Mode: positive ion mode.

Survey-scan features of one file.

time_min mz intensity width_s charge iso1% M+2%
16.02 275.265 4.5e1 5 - - -
16.02 537.484 3.4e1 5 - - -
16.02 614.519 3.3e1 6 - - -
16.02 313.310 3.2e1 4 - - -
16.02 603.524 2.8e1 7 - - -
16.02 572.473 2.5e1 6 - - -
16.02 486.462 1.8e1 7 - - -
16.02 621.381 1.8e1 5 - - -
16.02 606.549 7.6e1 16 - - -
16.02 618.552 7.3e1 43 - - -
16.02 332.278 6.3e1 4 - - -
16.02 582.550 6.1e1 6 - - -
16.02 143.964 5.5e1 18 - - -
16.02 644.561 4.8e1 7 - - -
16.02 616.540 4.7e1 9 - - -
16.02 605.530 3.9e1 9 - - -
16.02 553.507 3.5e1 3 - - -
16.02 310.719 3.3e1 3 - - -
16.02 938.500 1.7e1 4 - - -
16.03 638.594 5.0e1 5 - - -
16.03 666.633 3.6e1 4 - - -
16.03 690.639 3.2e1 4 - - -
16.03 535.467 2.6e1 4 - - -
16.03 692.639 2.6e1 5 - - -
16.03 547.463 2.1e1 11 - - -
16.03 675.609 2.0e1 5 - - -
16.03 103.961 1.8e1 4 - - -
16.03 256.139 1.7e1 3 - - -
16.04 141.964 6.0e1 5 - - -
16.04 651.602 2.7e1 5 - - -
16.05 676.618 4.5e1 18 - - -
16.05 937.525 2.9e1 4 - - -
16.05 706.671 2.3e1 4 - - -
16.05 702.621 2.1e1 3 - - -
16.06 637.606 3.5e1 7 - - -
16.06 556.538 2.9e1 4 - - -
16.06 678.654 2.8e1 3 - - -
16.07 186.975 2.8e1 6 - - -
16.07 391.267 1.5e1 3 - - -
16.08 610.580 5.3e1 16 - - -
16.08 539.499 3.4e1 5 - - -
16.08 570.544 2.9e1 5 - - -
16.08 158.962 2.6e1 5 - - -
16.08 589.497 2.0e1 3 - - -
16.08 606.547 8.3e1 4 - - -
16.08 552.514 7.3e1 14 - - -
16.08 562.498 5.5e1 5 - - -
16.08 574.494 4.7e1 8 1 54 -
16.08 633.571 3.3e1 4 - - -
16.08 600.511 2.8e1 9 1 62 -
16.08 520.446 2.7e1 3 - - -
16.08 631.554 2.4e1 3 - - -
16.08 506.441 2.3e1 6 - - -
16.08 665.623 2.1e1 4 - - -
16.08 102.134 2.1e1 6 - - -
16.09 566.526 8.2e1 22 1 56 -
16.09 622.583 6.4e1 6 - - -
16.09 146.983 3.9e1 25 - - -
16.09 510.470 3.4e1 5 - - -
16.09 243.878 1.8e1 5 - - -
16.09 812.430 1.8e1 4 - - -
16.10 604.538 7.3e1 49 1 47 -
16.10 576.504 6.5e1 4 - - -
16.10 538.500 6.0e1 4 - - -
16.10 525.488 2.7e1 4 - - -
16.10 112.524 2.3e1 6 - - -
16.10 113.968 1.6e1 3 - - -
16.11 569.547 3.5e1 5 - - -
16.11 546.463 3.1e1 7 - - -
16.11 651.618 2.7e1 4 - - -
16.11 541.514 2.1e1 5 - - -
16.11 681.657 1.7e1 2 - - -
16.12 182.966 4.8e1 12 - - -
16.12 630.557 4.4e1 5 - - -
16.12 534.462 4.1e1 16 - - -
16.12 498.473 3.0e1 8 - - -
16.12 688.627 2.9e1 10 - - -
16.12 684.581 2.3e1 11 - - -
16.12 215.119 1.8e1 9 - - -
16.13 578.525 8.7e1 15 - - -
16.13 602.530 5.4e1 12 - - -
16.13 141.960 4.6e1 5 - - -
16.13 633.561 3.7e1 4 - - -
16.13 782.496 3.1e1 5 - - -
16.13 520.453 2.9e1 11 - - -
16.13 496.452 2.8e1 9 - - -
16.13 693.648 1.8e1 7 - - -
16.13 596.566 5.3e1 8 - - -
16.13 524.489 4.4e1 10 - - -
16.13 663.604 3.2e1 11 - - -
16.13 223.984 2.4e1 5 - - -
16.13 561.483 2.3e1 12 - - -
16.13 714.622 2.3e1 4 - - -
16.13 226.947 2.0e1 4 - - -
16.14 632.566 5.9e1 11 - - -
16.14 636.592 5.5e1 4 - - -
16.14 139.991 5.2e1 18 - - -
16.14 526.493 4.9e1 14 - - -
16.14 273.162 3.9e1 4 - - -
16.14 709.405 2.5e1 6 - - -
16.15 638.611 4.9e1 6 - - -
16.15 184.987 4.9e1 5 - - -
16.15 548.490 4.8e1 3 - - -
16.15 141.955 3.5e1 5 - - -
16.15 311.304 3.4e1 4 - - -
16.16 604.546 6.1e1 4 - - -
16.16 652.618 3.8e1 10 - - -
16.16 103.960 1.9e1 7 - - -
16.16 544.440 1.9e1 9 - - -
16.17 568.544 7.5e1 6 - - -
16.17 590.520 7.0e1 10 - - -
16.17 536.480 4.9e1 8 - - -
16.17 674.595 3.7e1 8 1 56 -
16.17 565.507 3.5e1 13 - - -
16.17 229.137 3.1e1 6 - - -
16.17 678.628 2.7e1 4 - - -
16.17 716.651 2.0e1 6 - - -
16.17 691.656 1.5e1 5 - - -
16.18 606.554 8.1e1 18 - - -
16.18 590.531 7.3e1 4 - - -
16.18 599.371 6.5e1 3 - - -
16.18 616.542 4.5e1 6 - - -
16.18 672.583 3.7e1 6 - - -
16.18 617.383 3.3e1 3 - - -
16.18 783.514 2.2e1 5 - - -
16.18 706.659 2.2e1 5 - - -
16.18 485.325 2.2e1 5 - - -
16.18 615.365 2.0e1 5 - - -
16.18 112.520 1.9e1 3 - - -
16.19 580.541 8.4e1 7 1 55 -
16.19 290.195 7.9e1 5 - - -
16.19 577.510 3.5e1 7 - - -
16.19 532.447 3.0e1 14 - - -
16.19 573.467 2.0e1 5 - - -
16.19 338.324 7.1e1 6 - - -
16.19 582.557 5.8e1 10 - - -
16.19 548.470 4.5e1 4 - - -
16.19 569.545 3.9e1 5 - - -
16.19 623.589 3.2e1 13 - - -
16.19 645.560 2.6e1 4 - - -
16.19 625.610 2.5e1 4 - - -
16.19 684.601 1.9e1 6 - - -
16.19 687.607 1.8e1 3 - - -
16.19 486.479 1.8e1 8 - - -
16.19 142.991 1.5e1 6 - - -
16.20 651.619 3.2e1 4 - - -
16.20 649.588 2.7e1 8 - - -
16.20 663.615 2.0e1 3 - - -
16.20 621.395 1.9e1 5 - - -
16.21 662.620 4.7e1 8 - - -
16.21 556.541 3.2e1 5 - - -
16.21 712.625 2.3e1 5 - - -
16.21 597.580 2.2e1 3 - - -
16.22 621.574 4.4e1 10 - - -
16.22 523.467 3.2e1 18 - - -
16.22 546.458 3.0e1 6 - - -
16.22 718.641 2.2e1 3 - - -
16.22 927.181 2.1e1 6 - - -
16.22 468.420 1.6e1 4 - - -
16.23 592.541 8.3e1 4 - - -
16.23 540.508 5.1e1 5 - - -
16.23 591.533 3.2e1 4 - - -
16.23 498.465 2.9e1 9 - - -
16.23 702.631 2.6e1 5 - - -
16.23 561.468 2.5e1 6 - - -
16.23 140.994 2.3e1 6 - - -
16.23 145.959 1.9e1 3 - - -
16.24 608.568 7.4e1 16 - - -
16.24 510.469 4.0e1 6 - - -
16.24 549.475 3.1e1 5 - - -
16.24 537.478 2.7e1 4 - - -
16.24 182.191 2.0e1 8 - - -
16.24 594.553 8.4e1 21 - - -
16.24 576.513 7.0e1 13 - - -
16.24 636.596 6.1e1 19 1 43 84
16.24 632.559 5.6e1 3 - - -
16.24 630.557 5.0e1 4 - - -
16.24 541.520 2.3e1 10 - - -
16.24 102.134 2.3e1 4 - - -
16.24 587.490 2.2e1 3 - - -
16.25 564.509 7.2e1 20 - - -
16.25 561.483 2.6e1 7 - - -
16.25 780.485 2.5e1 11 - - -
16.25 484.462 2.0e1 6 - - -
16.25 640.536 1.9e1 7 - - -
16.25 487.323 1.5e1 2 - - -
16.26 576.505 6.3e1 22 - - -
16.26 622.586 6.1e1 5 - - -
16.26 539.496 2.8e1 5 - - -
16.26 103.964 2.0e1 7 - - -
16.27 579.538 3.5e1 5 - - -
16.27 512.482 3.2e1 6 - - -
16.27 780.499 2.0e1 4 - - -
16.27 111.521 1.9e1 9 - - -
16.27 533.455 1.7e1 2 - - -
16.27 171.149 1.5e1 5 - - -
16.27 509.473 1.5e1 5 - - -
16.28 607.552 5.1e1 6 - - -
16.28 579.524 3.4e1 6 - - -
16.28 670.573 3.1e1 5 - - -
16.28 572.484 2.3e1 4 - - -
16.28 667.630 1.9e1 5 - - -
16.28 703.653 1.7e1 5 - - -
16.28 500.487 1.6e1 8 - - -
16.28 136.032 1.6e1 6 - - -
16.29 650.614 5.3e1 4 - - -
16.29 595.562 3.7e1 13 - - -
16.29 690.645 2.9e1 9 - - -
16.29 226.949 2.7e1 9 - - -
16.29 523.457 1.9e1 5 - - -
16.30 550.494 6.1e1 28 - - -
16.30 184.983 4.9e1 14 - - -
16.30 441.281 3.9e1 6 - - -
16.30 574.495 3.9e1 18 - - -
16.30 539.504 3.3e1 11 - - -
16.30 704.645 2.3e1 3 - - -
16.30 610.582 4.9e1 27 - - -
16.30 630.547 4.0e1 3 - - -
16.30 141.961 3.9e1 2 - - -
16.30 647.587 2.9e1 6 - - -
16.30 686.606 2.8e1 7 - - -
16.30 575.490 2.8e1 6 - - -
16.31 146.985 3.6e1 8 - - -
16.31 617.553 2.8e1 4 - - -
16.31 715.138 1.7e1 5 - - -
16.32 658.572 3.7e1 5 - - -
16.32 575.498 2.2e1 6 - - -
16.32 587.497 2.0e1 4 - - -
16.33 688.612 3.8e1 6 - - -
16.33 577.513 2.8e1 4 - - -
16.33 684.593 2.2e1 4 - - -
16.34 592.539 7.5e1 22 - - -
16.34 566.521 7.3e1 7 - - -
16.34 144.985 6.9e1 18 - - -
16.34 184.989 3.3e1 4 - - -
16.34 229.129 3.1e1 4 - - -
16.34 532.458 2.2e1 4 - - -
16.35 620.562 7.7e1 24 - - -
16.35 656.573 2.7e1 5 - - -
16.35 698.606 2.3e1 3 - - -
16.35 686.592 2.2e1 4 - - -
16.35 511.472 2.1e1 10 - - -
16.35 129.995 2.0e1 5 - - -
16.35 580.538 8.1e1 20 - - -
16.35 608.567 6.6e1 12 - - -
16.35 634.586 6.4e1 6 - - -
16.35 554.523 5.7e1 14 - - -
16.35 540.504 5.1e1 5 - - -
16.35 607.560 4.5e1 5 - - -
16.35 548.470 4.3e1 4 - - -
16.35 621.575 3.6e1 5 - - -
16.35 485.318 2.1e1 4 - - -
16.35 182.188 2.0e1 3 - - -
16.36 622.584 6.5e1 4 - - -
16.36 590.528 5.8e1 2 - - -
16.36 562.494 4.7e1 15 - - -
16.36 546.456 2.6e1 4 - - -
16.36 702.646 2.3e1 5 - - -
16.36 140.998 2.3e1 7 - - -
16.36 542.518 1.9e1 6 - - -
16.37 538.494 5.6e1 8 - - -
16.37 536.478 5.3e1 14 - - -
16.37 526.501 4.4e1 9 - - -
16.37 660.590 4.2e1 5 - - -
16.37 676.616 4.1e1 10 - - -
16.37 534.462 4.0e1 7 - - -
16.37 631.555 3.4e1 3 - - -
16.37 509.453 2.0e1 6 - - -
16.38 582.551 5.9e1 13 1 47 -
16.38 524.473 4.9e1 4 - - -
16.38 441.286 3.9e1 6 - - -
16.38 692.645 3.3e1 12 - - -
16.38 586.502 3.0e1 4 - - -
16.38 103.960 2.0e1 3 - - -
16.38 628.143 1.7e1 5 - - -
16.38 170.099 1.6e1 11 - - -
16.39 614.139 4.7e1 8 - - -
16.39 588.505 4.1e1 14 - - -
16.39 658.590 3.3e1 5 - - -
16.39 654.544 1.7e1 4 - - -
16.40 568.546 6.9e1 8 - - -
16.40 678.631 3.6e1 4 - - -
16.40 551.499 3.4e1 11 - - -
16.40 510.475 3.3e1 5 - - -
16.40 617.086 3.0e1 4 - - -
16.40 520.441 2.6e1 5 - - -
16.40 515.336 2.0e1 4 - - -
16.41 638.173 6.9e1 6 - - -
16.41 336.309 3.2e1 3 - - -
16.41 555.529 2.4e1 5 - - -
16.41 654.174 1.5e1 6 - - -
16.41 615.107 8.8e1 8 - - -
16.41 674.613 3.8e1 23 - - -
16.41 678.644 2.8e1 11 - - -
16.41 589.497 2.4e1 7 - - -
16.41 158.960 2.0e1 5 - - -
16.42 639.169 5.0e1 13 - - -
16.42 602.516 3.5e1 5 - - -
16.42 641.169 2.1e1 6 - - -
16.42 545.435 1.5e1 3 - - -
16.43 524.479 4.1e1 7 - - -
16.43 617.095 3.7e1 5 - - -
16.43 591.528 3.0e1 9 - - -
16.43 546.469 2.7e1 4 - - -
16.43 651.613 2.6e1 3 - - -
16.43 937.508 2.3e1 4 - - -
16.44 566.532 6.0e1 3 - - -
16.44 625.152 6.0e1 5 - - -
16.44 688.610 3.0e1 4 - - -
16.44 587.495 2.3e1 4 - - -
16.44 140.999 1.9e1 5 - - -
16.45 560.479 3.3e1 7 - - -
16.45 273.162 3.3e1 4 - - -
16.45 579.523 3.1e1 6 - - -
16.46 613.143 8.7e1 4 - - -
16.46 582.560 4.9e1 5 - - -
16.46 520.460 2.9e1 6 - - -
16.46 539.499 2.5e1 7 - - -
16.46 661.587 2.3e1 5 - - -
16.46 706.673 2.3e1 4 - - -
16.46 136.024 1.9e1 11 - - -
16.46 528.510 1.8e1 6 - - -
16.46 492.419 1.6e1 4 - - -
16.46 590.525 5.1e1 3 - - -
16.46 146.981 3.9e1 5 - - -
16.46 627.165 2.4e1 2 - - -
16.46 533.446 2.0e1 3 - - -
16.46 663.620 1.9e1 4 - - -
16.47 594.552 7.6e1 34 - - -
16.47 628.542 3.3e1 9 - - -
16.48 813.453 7.3e1 5 - - -
16.48 620.569 6.2e1 5 - - -
16.48 554.522 4.5e1 12 - - -
16.48 624.599 4.5e1 6 - - -
16.48 682.579 2.7e1 3 - - -
16.48 649.596 2.7e1 4 - - -
16.48 553.525 2.6e1 4 - - -
16.48 572.492 2.0e1 4 - - -
16.49 614.125 3.1e1 5 - - -
16.49 496.460 2.1e1 5 - - -
16.50 566.522 6.9e1 5 - - -
16.50 273.156 3.5e1 5 - - -
16.50 595.564 3.3e1 5 - - -
16.50 588.520 3.3e1 5 - - -
16.50 605.522 2.6e1 3 - - -
16.51 635.589 3.4e1 5 - - -
16.51 684.594 2.2e1 5 - - -
16.52 144.982 6.0e1 3 - - -
16.52 662.615 4.1e1 11 - - -
16.52 658.575 3.5e1 5 - - -
16.52 534.457 3.5e1 6 - - -
16.52 563.492 2.8e1 5 - - -
16.52 672.588 2.7e1 3 - - -
16.52 633.572 2.6e1 7 - - -
16.52 102.132 2.5e1 15 - - -
16.52 592.545 5.9e1 6 - - -
16.52 648.598 5.0e1 4 - - -
16.52 638.604 4.6e1 6 - - -
16.52 619.566 3.1e1 5 - - -
16.52 625.623 2.0e1 4 - - -
16.53 596.564 5.3e1 4 - - -
16.53 536.490 4.4e1 4 - - -
16.53 581.536 2.5e1 5 - - -
16.53 603.521 2.4e1 4 - - -
16.53 103.964 2.3e1 12 - - -
16.53 732.657 2.0e1 5 - - -
16.53 545.430 1.9e1 3 - - -
16.53 443.315 1.6e1 5 - - -
16.53 618.402 1.6e1 4 - - -
16.54 634.577 6.7e1 7 - - -
16.54 618.541 5.9e1 4 - - -
16.54 273.163 3.4e1 3 - - -
16.54 577.508 3.2e1 14 - - -
16.54 637.589 2.4e1 5 - - -
16.55 564.508 6.0e1 5 - - -
16.55 538.498 5.0e1 5 - - -
16.55 630.546 4.1e1 3 - - -
16.55 617.408 3.4e1 4 - - -
16.55 534.467 3.3e1 6 - - -
16.55 158.967 3.2e1 12 - - -
16.55 574.489 3.2e1 8 - - -
16.55 625.154 2.2e1 4 - - -
16.55 509.451 1.9e1 4 - - -
16.55 301.136 1.7e1 3 - - -
16.56 578.525 6.9e1 6 1 49 -
16.56 676.623 3.6e1 7 - - -
16.56 621.581 3.5e1 5 - - -
16.56 609.576 2.9e1 4 - - -
16.56 215.120 2.9e1 6 - - -
16.56 471.289 2.5e1 2 - - -
16.56 570.552 2.1e1 8 - - -
16.56 542.526 2.1e1 4 - - -
16.56 139.989 2.0e1 2 - - -
16.56 515.320 1.8e1 6 - - -
16.57 620.560 7.1e1 3 - - -
16.57 590.524 5.4e1 12 - - -
16.57 589.500 2.2e1 5 - - -
16.57 546.456 2.1e1 2 - - -
16.57 141.965 1.8e1 3 - - -
16.57 265.955 4.8e1 9 - - -
